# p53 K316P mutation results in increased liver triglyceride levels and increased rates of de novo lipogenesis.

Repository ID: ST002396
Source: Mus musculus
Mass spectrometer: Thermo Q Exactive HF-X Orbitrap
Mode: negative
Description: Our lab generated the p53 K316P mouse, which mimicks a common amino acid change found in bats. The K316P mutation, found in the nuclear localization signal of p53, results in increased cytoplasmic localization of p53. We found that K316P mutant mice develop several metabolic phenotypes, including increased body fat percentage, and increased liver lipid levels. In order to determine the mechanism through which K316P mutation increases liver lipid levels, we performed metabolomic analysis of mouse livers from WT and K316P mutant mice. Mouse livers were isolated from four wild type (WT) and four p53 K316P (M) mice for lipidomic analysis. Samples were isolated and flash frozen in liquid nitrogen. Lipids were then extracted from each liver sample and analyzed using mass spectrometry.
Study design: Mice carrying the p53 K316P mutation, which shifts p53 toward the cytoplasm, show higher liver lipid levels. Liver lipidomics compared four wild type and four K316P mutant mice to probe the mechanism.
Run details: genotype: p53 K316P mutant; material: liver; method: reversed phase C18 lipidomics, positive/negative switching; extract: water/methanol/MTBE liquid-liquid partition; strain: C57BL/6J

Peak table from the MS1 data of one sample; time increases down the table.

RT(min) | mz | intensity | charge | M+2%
1.91 | 379.0005 | 8.5e4 | - | -
1.91 | 236.9956 | 8.2e4 | - | -
1.91 | 280.9846 | 6.4e4 | - | -
1.91 | 425.0237 | 6.2e4 | - | -
1.93 | 862.6148 | 3.4e5 | 1 | -
1.93 | 315.2542 | 2.6e5 | - | -
1.93 | 441.2531 | 1.9e5 | - | -
1.93 | 277.1844 | 1.6e5 | - | -
1.93 | 1566.9659 | 1.3e5 | - | -
1.93 | 481.0113 | 1.0e5 | - | -
1.93 | 320.9975 | 7.4e4 | - | -
1.93 | 400.9865 | 7.0e4 | - | -
1.93 | 361.0097 | 7.0e4 | - | -
1.93 | 340.9842 | 6.9e4 | - | -
1.93 | 281.0029 | 6.5e4 | - | -
1.93 | 248.9334 | 6.2e4 | - | -
1.93 | 371.0137 | 5.8e4 | - | -
1.95 | 505.0112 | 1.2e5 | - | -
1.95 | 457.0103 | 9.8e4 | - | -
1.95 | 389.0047 | 6.2e4 | - | -
1.95 | 469.2845 | 5.8e4 | - | -
1.97 | 206.9724 | 1.2e5 | - | -
1.97 | 356.9980 | 9.3e4 | - | -
1.97 | 368.9975 | 9.0e4 | - | -
1.97 | 295.2279 | 8.9e4 | - | -
1.97 | 401.0041 | 8.8e4 | - | -
2.00 | 863.5443 | 3.4e5 | - | -
2.00 | 358.9948 | 9.6e4 | - | -
2.00 | 380.9974 | 8.6e4 | - | -
2.00 | 348.9910 | 8.4e4 | - | -
2.02 | 484.3649 | 7.5e5 | - | -
2.02 | 1091.7539 | 1.8e5 | - | -
2.02 | 322.9937 | 9.5e4 | - | -
2.02 | 233.1548 | 9.3e4 | - | -
2.02 | 365.0042 | 8.9e4 | - | -
2.02 | 319.0002 | 7.9e4 | - | -
2.02 | 475.0011 | 7.9e4 | - | -
2.02 | 354.9814 | 7.5e4 | - | -
2.04 | 293.1796 | 1.1e6 | 1 | -
2.04 | 457.1015 | 4.6e5 | 1 | 75
2.04 | 266.1516 | 3.5e5 | - | -
2.04 | 337.2058 | 2.7e5 | - | -
2.04 | 467.1299 | 2.2e5 | - | -
2.04 | 425.2584 | 1.7e5 | - | -
2.04 | 418.9949 | 1.4e5 | - | -
2.04 | 461.0961 | 1.4e5 | - | -
2.04 | 355.0001 | 1.1e5 | - | -
2.04 | 370.9941 | 1.0e5 | - | -
2.04 | 469.1273 | 1.0e5 | - | -
2.04 | 408.9917 | 9.8e4 | - | -
2.04 | 893.0423 | 9.7e4 | - | -
2.04 | 318.9822 | 9.7e4 | - | -
2.04 | 497.0043 | 8.0e4 | - | -
2.04 | 284.9968 | 7.7e4 | - | -
2.04 | 446.9885 | 6.8e4 | - | -
2.04 | 245.0036 | 6.4e4 | - | -
2.06 | 279.1637 | 2.4e5 | - | -
2.06 | 373.0104 | 1.1e5 | - | -
2.06 | 473.0043 | 1.0e5 | - | -
2.06 | 586.3154 | 1.0e5 | - | -
2.06 | 350.9886 | 9.2e4 | - | -
2.06 | 421.0104 | 8.5e4 | - | -
2.06 | 433.0105 | 7.4e4 | - | -
2.06 | 229.0715 | 7.2e4 | - | -
2.08 | 276.9915 | 7.8e4 | - | -
2.08 | 381.0159 | 7.4e4 | - | -
2.08 | 415.0193 | 6.9e4 | - | -
2.08 | 483.0081 | 6.7e4 | - | -
2.10 | 316.9838 | 8.8e4 | - | -
2.10 | 334.9944 | 8.8e4 | - | -
2.10 | 413.0043 | 7.8e4 | - | -
2.10 | 375.0064 | 7.2e4 | - | -
2.10 | 383.0132 | 6.6e4 | - | -
2.12 | 619.2897 | 6.2e5 | 1 | -
2.12 | 405.2609 | 1.3e5 | - | -
2.12 | 216.9891 | 1.1e5 | - | -
2.12 | 386.9887 | 7.1e4 | - | -
2.14 | 326.1879 | 2.8e5 | - | -
2.14 | 267.1439 | 1.3e5 | - | -
2.14 | 300.9914 | 1.2e5 | - | -
2.14 | 204.9891 | 1.2e5 | - | -
2.14 | 498.0426 | 1.1e5 | 3 | -
2.14 | 493.3653 | 9.8e4 | - | -
2.14 | 292.9837 | 9.3e4 | - | -
2.14 | 492.9909 | 8.4e4 | - | -
2.14 | 283.0007 | 7.7e4 | - | -
2.14 | 343.0187 | 6.9e4 | - | -
2.14 | 521.0234 | 6.2e4 | - | -
2.14 | 478.9947 | 5.9e4 | - | -
2.17 | 432.2215 | 3.4e5 | 1 | -
2.17 | 596.3349 | 3.1e5 | 1 | -
2.17 | 291.2002 | 2.0e5 | - | -
2.17 | 363.0065 | 8.6e4 | - | -
2.17 | 324.9908 | 7.2e4 | - | -
2.19 | 502.2944 | 2.2e5 | - | -
2.19 | 562.3155 | 2.1e5 | 1 | -
2.19 | 391.0008 | 1.2e5 | - | -
2.19 | 423.0076 | 1.1e5 | - | -
2.19 | 469.0293 | 1.0e5 | - | -
2.19 | 454.0364 | 9.1e4 | - | -
